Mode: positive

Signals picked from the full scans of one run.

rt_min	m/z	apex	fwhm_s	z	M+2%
12.33	245.887	1.7e1	19	-	-
12.33	171.154	6.1e0	15	-	-
12.33	185.994	6.1e0	17	-	-
12.35	102.506	1.6e1	9	-	-
12.35	223.997	9.1e0	5	-	-
12.36	111.973	5.2e0	7	-	-
12.38	252.863	1.7e1	16	-	-
12.38	244.889	1.0e1	7	-	-
12.38	410.353	7.1e0	10	-	-
12.38	125.973	6.1e0	7	-	-
12.38	110.980	6.1e0	10	-	-
12.38	114.075	5.1e0	9	-	-
12.40	313.906	8.1e0	9	-	-
12.40	100.092	4.1e0	6	-	-
12.41	116.971	6.2e0	7	-	-
12.41	178.990	3.0e0	11	-	-
12.43	391.285	1.6e1	10	-	-
12.43	675.237	1.1e1	9	-	-
12.45	109.515	7.1e0	5	-	-
12.45	556.456	7.1e0	12	-	-
12.46	101.070	1.6e1	8	-	-
12.46	420.167	1.4e1	7	-	-
12.48	298.086	1.2e1	11	-	-
12.48	167.058	9.1e0	6	-	-
12.50	135.974	1.6e1	17	-	-
12.52	205.088	3.0e1	7	-	-
12.52	276.058	1.9e1	12	-	-
12.52	281.059	1.4e1	8	-	-
12.52	219.998	1.4e1	5	-	-
12.52	355.080	1.3e1	7	-	-
12.52	112.960	4.1e0	9	-	-
12.53	147.940	1.3e1	5	-	-
12.55	153.964	1.0e1	10	-	-
12.55	102.961	7.1e0	9	-	-
12.55	189.936	4.1e0	6	-	-
12.57	605.102	2.2e1	10	1	-
12.57	140.955	1.8e1	8	-	-
12.58	187.927	1.6e1	7	-	-
12.58	281.056	1.4e1	6	-	-
12.58	607.119	1.3e1	5	-	-
